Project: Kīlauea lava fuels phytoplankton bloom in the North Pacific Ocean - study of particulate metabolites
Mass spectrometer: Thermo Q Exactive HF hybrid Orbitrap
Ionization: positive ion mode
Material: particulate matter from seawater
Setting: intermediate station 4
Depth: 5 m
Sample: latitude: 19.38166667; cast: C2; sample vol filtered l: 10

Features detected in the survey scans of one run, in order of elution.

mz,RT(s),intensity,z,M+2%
95.0496,536,2.1e5,-,-
102.0917,536,8.2e4,-,-
102.0258,536,5.5e4,-,-
197.0201,537,6.1e4,-,-
183.9885,537,4.6e4,-,-
309.1696,537,1.2e5,1,-
156.9906,537,2.0e5,-,-
307.2267,537,7.1e4,-,-
289.1070,537,6.6e4,-,-
267.1954,537,6.1e4,-,-
325.2373,537,4.0e4,-,-
244.2272,538,6.3e4,-,-
141.9834,538,5.6e4,-,-
190.0581,538,4.2e4,-,-
111.5218,538,4.2e4,-,-
167.5484,538,8.5e4,-,-
209.0766,538,8.6e4,-,-
102.0917,538,8.0e4,-,-
135.0965,539,9.0e5,1,-
192.0957,539,8.9e5,1,5
193.1020,539,3.1e5,1,-
359.2428,539,2.2e5,1,-
249.1485,539,1.8e5,1,-
355.1751,539,4.7e4,-,-
231.1379,539,2.1e5,1,-
315.1879,539,1.7e5,-,-
134.0903,539,1.5e5,-,-
213.1273,539,7.0e4,-,-
164.1008,539,5.0e4,-,-
336.1667,539,3.7e4,-,-
313.1786,539,2.3e5,-,-
136.0999,539,7.9e4,-,-
268.1794,539,4.8e4,-,-
205.1223,539,4.2e4,-,-
191.0894,539,3.9e4,-,-
307.0964,540,9.7e4,1,-
111.5219,540,4.9e4,-,-
203.1431,540,3.8e4,-,-
119.0857,540,3.6e4,-,-
103.5322,540,4.9e4,-,-
103.0330,540,1.7e5,-,-
183.9882,540,4.2e4,-,-
221.0766,541,9.5e4,-,-
129.5551,541,7.3e4,-,-
120.0237,541,3.5e4,-,-
102.0424,542,6.4e4,-,-
222.6283,542,7.8e4,-,-
102.0256,542,4.1e4,-,-
101.7688,542,3.9e4,-,-
102.3007,542,3.8e4,-,-
94.5460,542,2.2e5,-,-
209.0765,542,6.8e4,-,-
131.0350,542,3.6e4,-,-
291.1225,543,8.6e5,1,-
273.1119,543,5.6e4,-,-
157.0285,543,2.7e5,-,-
102.0916,543,9.2e4,-,-
212.0323,543,8.4e4,-,-
188.5633,543,2.3e5,2,-
156.9906,543,1.7e5,-,-
222.6259,543,7.6e4,-,-
273.1054,543,9.4e4,-,-
275.4496,543,9.0e4,-,-
209.0767,543,8.8e4,-,-
296.2559,543,4.8e4,-,-
274.0349,543,4.7e4,-,-
97.5148,543,4.0e4,-,-
181.0414,543,3.5e4,-,-
209.5729,544,4.4e4,-,-
90.0089,544,3.8e4,-,-
95.0496,544,2.1e5,-,-
256.2631,544,9.3e4,-,-
183.9883,544,4.6e4,-,-
92.5228,544,3.7e4,-,-
95.0443,544,2.5e5,-,-
156.9905,544,1.8e5,-,-
186.2215,544,1.1e5,-,-
102.0916,544,7.3e4,-,-
112.0374,544,4.8e4,-,-
277.2813,544,3.9e4,-,-
111.5411,545,4.5e5,-,-
185.0234,545,2.2e5,-,-
299.2002,545,4.2e4,-,-
200.9912,545,4.2e4,-,-
113.0358,545,1.3e5,-,-
116.1436,545,5.3e4,-,-
319.1540,545,5.0e4,-,-
131.5525,545,4.6e4,-,-
147.0308,546,4.8e5,-,-
111.5380,546,8.2e4,-,-
113.0170,546,4.0e4,-,-
199.9880,546,6.7e5,-,-
174.0335,546,9.0e4,-,-
197.0201,546,5.8e4,-,-
195.1209,547,1.6e5,-,-
224.0117,547,1.2e5,-,-
169.0087,547,7.8e4,-,-
111.5209,547,4.0e4,-,-
272.2220,547,1.0e5,-,-
254.2114,547,7.8e4,-,-
265.1798,548,3.7e4,-,-
111.5219,548,4.9e4,-,-
218.1571,549,3.9e4,-,-
183.9882,549,3.6e4,-,-
227.2006,549,6.4e4,-,-
198.0172,549,3.7e4,-,-
102.0916,550,7.0e4,-,-
209.0767,550,7.7e4,-,-
197.0201,550,4.7e4,-,-
379.1904,550,4.3e4,-,-
123.0405,551,8.4e5,-,-
259.1904,551,3.8e4,-,-
279.1955,551,6.3e4,-,-
95.0496,552,1.7e5,-,-
297.2060,552,9.9e4,-,-
318.3003,552,5.3e5,1,-
183.9883,552,3.7e4,-,-
101.7688,552,3.5e4,-,-
288.2532,553,6.1e4,-,-
295.1904,554,2.4e5,1,-
158.9810,554,2.1e5,-,-
156.9906,554,1.8e5,-,-
341.1958,554,6.0e4,-,-
102.0257,554,4.5e4,-,-
249.1849,554,3.9e4,-,-
123.0405,554,8.7e5,-,-
111.0207,554,4.6e5,-,-
167.5484,554,7.3e4,-,-
102.0424,554,5.9e4,-,-
208.0988,554,5.1e4,-,-
122.5579,554,4.2e4,-,-
183.9884,555,3.6e4,-,-
321.2424,555,7.3e4,1,-
111.5217,556,4.0e4,-,-
188.5634,557,1.8e5,-,-
292.9592,557,6.0e4,-,-
156.9906,558,1.6e5,-,-
244.2635,558,8.4e4,-,-
415.2114,558,4.2e4,-,-
274.0896,558,4.1e4,-,-
99.0141,558,3.7e4,-,-
102.0917,559,7.5e4,-,-
222.6257,559,5.1e4,-,-
188.5634,559,1.7e5,2,-
135.0966,559,5.4e4,-,-
333.2059,559,4.2e4,-,-
102.0418,559,5.7e4,-,-
94.5460,559,1.9e5,-,-
156.9906,559,1.6e5,-,-
117.0281,560,5.1e4,-,-
111.0205,560,4.5e5,-,-
188.5634,560,1.9e5,-,-
95.0496,560,1.5e5,-,-
269.2111,560,3.7e4,-,-
321.2424,561,1.4e5,1,-
304.6902,561,4.7e4,-,-
200.2372,561,4.6e4,-,-
272.2584,561,8.6e5,1,-
197.0201,561,6.1e4,-,-
110.5206,562,1.8e5,-,-
156.9906,562,1.6e5,-,-
254.2478,562,9.3e4,-,-
227.2005,562,5.6e4,-,-
180.1746,562,6.0e4,-,-
226.1801,562,5.9e4,-,-
288.2896,563,7.2e4,-,-
169.0087,563,6.2e4,-,-
396.9567,563,3.9e4,-,-
243.1955,564,1.4e5,1,-
111.0205,565,4.4e5,-,-
183.9881,566,3.7e4,-,-
111.5222,566,4.0e4,-,-
288.2533,566,1.5e5,1,-
209.0767,566,6.8e4,-,-
222.6268,566,6.0e4,-,-
102.0915,566,5.8e4,-,-
333.2060,566,5.5e4,-,-
95.0496,567,1.6e5,-,-
92.5228,568,3.8e4,-,-
220.0788,569,4.1e4,-,-
102.0258,569,5.3e4,-,-
244.2635,569,4.0e4,-,-
131.0350,569,3.9e4,-,-
288.2896,570,2.3e5,1,-
188.5634,570,1.7e5,-,-
156.9906,570,1.6e5,-,-
198.0171,570,3.8e4,-,-
321.2424,570,9.3e4,-,-
99.0140,570,3.5e4,-,-
155.9873,570,3.5e4,-,-
239.1276,571,4.2e4,-,-
110.5220,571,6.3e5,-,-
113.9639,571,3.0e5,-,-
156.9906,571,1.7e5,-,-
95.0496,571,1.4e5,-,-
124.0413,571,1.2e5,-,-
102.0916,571,6.7e4,-,-
111.5219,571,4.4e4,-,-
188.5634,572,2.1e5,-,-
156.9906,572,1.6e5,-,-
